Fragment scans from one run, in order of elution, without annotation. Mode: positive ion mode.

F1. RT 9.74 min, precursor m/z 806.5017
806.513 100 | 226.951 63 | 362.925 36 | 536.338 25 | 430.912 24 | 466.224 22
370.174 22 | 535.340 20 | 380.185 19 | 407.907 15 | 197.080 15 | 389.210 15
566.893 15 | 572.855 15 | 535.394 13 | 566.423 13 | 702.869 13 | 395.894 13

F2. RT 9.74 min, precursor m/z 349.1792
235.130 100 | 293.127 100 | 347.400 94 | 251.125 90 | 259.199 88 | 128.954 57
230.052 45 | 179.141 39

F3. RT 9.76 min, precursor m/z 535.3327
535.340 100 | 226.950 40 | 265.961 27 | 142.937 25 | 533.367 19 | 200.954 18
532.390 13 | 158.961 12 | 306.314 12 | 90.986 11 | 363.934 11 | 306.147 11
397.108 11 | 488.369 10 | 329.232 10 | 129.985 10 | 184.883 10 | 149.058 9

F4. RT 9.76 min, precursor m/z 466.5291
466.533 100 | 158.966 33 | 129.987 30 | 280.297 18 | 226.950 17 | 317.104 15
289.210 13 | 203.070 12 | 464.406 11 | 163.143 11 | 330.042 10 | 149.133 9
401.228 9 | 399.233 8 | 243.938 8 | 184.891 6 | 354.257 5

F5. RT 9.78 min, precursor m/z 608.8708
200.951 100 | 336.920 14 | 226.948 13 | 362.927 13 | 242.921 11 | 514.873 10
416.331 9 | 311.935 8 | 471.344 8 | 135.004 8 | 184.069 8 | 307.949 8
540.443 7 | 158.961 7 | 294.940 7 | 384.193 7 | 201.955 7 | 543.814 7

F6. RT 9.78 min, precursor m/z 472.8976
200.950 100 | 158.966 38 | 226.953 22 | 471.378 18 | 201.010 16 | 310.931 15
258.906 15 | 406.213 13 | 337.921 13 | 204.117 13 | 447.336 13 | 457.389 12
225.022 11 | 265.956 11 | 130.988 11 | 201.950 11 | 430.372 11 | 320.857 10

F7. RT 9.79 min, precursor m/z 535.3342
535.336 100 | 226.951 28 | 130.976 18 | 129.988 15 | 310.907 14 | 362.932 13
142.941 12 | 227.957 12 | 200.950 12 | 533.279 12 | 228.953 12 | 532.351 12
262.924 12 | 294.957 11 | 322.170 11 | 533.344 10 | 197.970 10 | 426.808 10

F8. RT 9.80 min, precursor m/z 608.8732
200.951 100 | 336.925 33 | 226.950 15 | 265.968 15 | 606.857 11 | 226.062 8
336.979 8 | 242.916 8 | 587.448 8 | 161.131 8 | 202.987 8 | 434.898 8
400.952 8 | 202.956 7 | 283.323 7 | 243.939 7 | 575.455 7 | 490.350 7

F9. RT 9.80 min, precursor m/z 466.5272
466.533 100 | 158.961 38 | 226.947 36 | 129.987 31 | 430.208 16 | 175.952 14
372.926 14 | 463.377 13 | 197.980 13 | 399.185 12 | 281.137 12 | 401.259 11
249.165 11 | 346.223 11 | 374.207 10 | 153.861 9 | 375.186 8 | 216.916 7

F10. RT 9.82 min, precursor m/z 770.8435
226.950 100 | 430.915 46 | 362.926 46 | 158.962 21 | 294.941 12 | 634.904 10
158.979 9 | 431.922 8 | 239.966 8 | 282.952 7 | 154.971 7 | 297.998 6
363.918 6 | 756.936 6 | 566.878 6 | 667.172 5 | 323.108 5 | 637.277 5

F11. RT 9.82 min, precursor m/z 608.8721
200.952 100 | 404.916 83 | 336.927 73 | 226.953 35 | 430.921 29 | 158.962 22
337.938 15 | 311.929 12 | 276.942 12 | 539.446 11 | 200.988 11 | 472.884 11
362.931 11 | 515.885 11 | 218.917 10 | 341.069 10 | 235.129 10 | 265.959 10

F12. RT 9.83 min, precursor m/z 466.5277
466.534 100 | 226.943 20 | 129.985 19 | 220.109 16 | 158.964 15 | 203.067 15
381.119 14 | 273.037 13 | 197.966 13 | 219.097 12 | 230.921 11 | 293.064 11
294.145 11 | 464.844 9 | 159.968 9 | 137.054 9 | 334.817 9 | 242.281 8

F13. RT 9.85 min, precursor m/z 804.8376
226.949 100 | 598.859 27 | 362.922 26 | 363.936 24 | 158.965 23 | 702.869 20
566.891 20 | 498.911 18 | 466.349 16 | 431.346 15 | 433.917 15 | 431.909 15
608.882 15 | 599.840 14 | 294.940 14 | 394.888 14 | 445.363 14 | 465.271 13

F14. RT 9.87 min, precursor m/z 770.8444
226.951 100 | 362.927 47 | 430.916 34 | 294.941 10 | 702.870 6 | 363.942 6
265.959 5 | 361.280 5 | 159.049 5 | 158.962 5 | 706.891 5 | 236.138 5
634.893 5 | 150.125 4 | 420.887 4 | 648.469 4 | 216.924 4 | 432.917 4

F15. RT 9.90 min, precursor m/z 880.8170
226.950 100 | 404.910 65 | 472.901 58 | 540.889 45 | 336.932 44 | 469.903 35
158.960 34 | 498.910 29 | 430.914 27 | 549.399 23 | 265.963 21 | 411.175 21
333.949 20 | 471.938 19 | 851.149 19 | 878.699 18 | 389.267 17 | 608.905 17

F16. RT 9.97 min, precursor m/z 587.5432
226.952 100 | 404.903 41 | 557.331 38 | 200.957 35 | 352.896 34 | 585.415 33
176.984 30 | 216.926 30 | 527.461 30 | 553.368 30 | 584.390 30 | 363.943 30
362.922 29 | 585.314 29 | 226.785 28 | 541.156 28 | 294.936 27 | 472.897 27

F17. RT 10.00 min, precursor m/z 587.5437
587.548 100 | 226.950 57 | 336.924 35 | 200.954 25 | 584.467 15 | 472.959 15
584.347 15 | 164.914 13 | 228.951 13 | 362.930 13 | 554.871 13 | 585.420 13
585.474 13 | 158.963 13 | 461.422 13 | 474.831 13 | 193.079 12 | 337.920 12

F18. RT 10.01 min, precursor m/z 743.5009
200.951 100 | 336.926 56 | 226.952 55 | 265.964 54 | 743.505 43 | 362.928 41
430.917 34 | 294.947 30 | 404.913 24 | 472.895 23 | 582.868 23 | 343.115 18
231.099 17 | 310.924 17 | 349.161 17 | 201.959 17 | 335.946 17 | 583.892 17

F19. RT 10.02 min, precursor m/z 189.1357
134.096 100 | 149.117 50 | 135.100 23 | 174.108 21 | 116.056 17 | 159.093 16
158.093 15 | 115.050 15 | 172.106 13 | 160.109 13 | 130.958 12 | 148.108 12
176.134 12 | 175.137 11

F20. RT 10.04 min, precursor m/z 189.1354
134.095 100 | 149.121 17 | 174.127 17 | 162.110 16 | 173.108 16 | 91.064 15
158.093 15 | 172.101 14 | 160.110 11 | 108.927 11 | 187.122 11 | 174.106 10
108.906 10 | 132.067 9 | 153.954 8 | 135.938 6 | 148.111 5

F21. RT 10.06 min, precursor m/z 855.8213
226.955 100 | 446.909 70 | 447.908 55 | 378.919 45 | 515.905 44 | 430.914 39
362.924 38 | 294.936 36 | 651.307 33 | 515.893 33 | 443.928 32 | 583.879 30
216.936 30 | 540.885 27 | 243.119 27 | 475.371 27 | 773.960 27 | 158.969 23

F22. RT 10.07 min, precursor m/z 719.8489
226.951 100 | 447.905 64 | 652.301 45 | 362.924 32 | 651.309 32 | 446.900 30
378.916 27 | 404.932 25 | 583.335 23 | 363.942 22 | 431.215 22 | 540.903 21
135.100 21 | 514.906 19 | 530.856 19 | 546.449 18 | 314.305 18 | 648.582 18

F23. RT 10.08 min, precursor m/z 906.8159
430.914 100 | 362.927 71 | 226.952 51 | 498.902 38 | 294.940 25 | 566.890 23
708.866 12 | 227.953 11 | 703.071 11 | 354.313 11 | 567.889 11 | 568.924 10
158.964 10 | 432.080 10 | 420.942 9 | 431.917 9 | 481.968 9 | 705.865 9

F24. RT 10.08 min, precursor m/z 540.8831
200.952 100 | 158.961 26 | 197.975 25 | 135.000 23 | 265.966 21 | 226.949 20
243.940 13 | 333.958 12 | 346.160 12 | 319.116 11 | 539.360 11 | 262.112 11
173.079 10 | 349.211 10 | 310.932 10 | 132.986 9 | 238.110 9 | 403.239 9

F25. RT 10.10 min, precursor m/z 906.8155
430.910 100 | 362.924 72 | 226.949 63 | 498.900 41 | 566.886 38 | 158.964 23
363.926 21 | 702.880 20 | 294.934 20 | 568.924 16 | 734.831 14 | 159.969 14
634.871 13 | 432.913 11 | 275.078 11 | 200.949 11 | 242.917 10 | 365.163 10

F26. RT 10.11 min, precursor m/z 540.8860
200.951 100 | 226.946 39 | 158.962 22 | 201.956 21 | 197.117 16 | 270.280 16
310.941 16 | 243.934 15 | 221.965 14 | 336.922 14 | 158.806 14 | 366.899 14
197.978 13 | 198.948 13 | 106.949 13 | 474.423 13 | 523.391 13 | 191.180 12

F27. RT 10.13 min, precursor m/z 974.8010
430.911 100 | 226.951 82 | 566.895 58 | 634.880 44 | 498.903 30 | 294.942 21
158.966 20 | 362.928 19 | 469.381 19 | 702.878 19 | 431.914 17 | 771.825 17
567.900 16 | 499.910 16 | 566.302 16 | 948.782 15 | 605.892 15 | 242.925 15

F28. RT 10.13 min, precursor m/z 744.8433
200.950 100 | 226.951 74 | 336.926 70 | 404.916 48 | 265.963 42 | 362.927 29
294.945 25 | 472.915 23 | 447.925 22 | 651.860 21 | 266.966 20 | 422.876 19
650.864 19 | 741.491 18 | 158.966 18 | 392.103 18 | 430.897 18 | 708.999 17

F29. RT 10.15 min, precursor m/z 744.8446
226.952 100 | 404.915 59 | 540.895 46 | 472.907 45 | 336.927 37 | 430.913 34
584.917 26 | 158.961 22 | 337.932 20 | 742.531 19 | 744.850 19 | 265.969 19
382.206 19 | 404.978 18 | 566.900 18 | 381.292 17 | 515.906 17 | 650.864 17

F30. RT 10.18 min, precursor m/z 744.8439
336.928 100 | 200.953 66 | 226.949 35 | 404.917 30 | 265.964 28 | 472.899 22
430.911 20 | 275.327 17 | 447.910 16 | 652.646 15 | 277.176 15 | 268.937 14
267.970 14 | 306.892 14 | 540.893 13 | 588.958 13 | 294.935 13 | 378.907 13

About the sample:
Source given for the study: Scleractinia
Acquired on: maXis
Preparation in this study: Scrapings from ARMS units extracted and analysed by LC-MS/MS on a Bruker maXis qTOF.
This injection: material: ARMS unit scrapings; method: maXis qTOF LC-MS; setting: coral reef with pH gradient, Papua New Guinea
Title: Papua New Guinea pH gradient ARMS
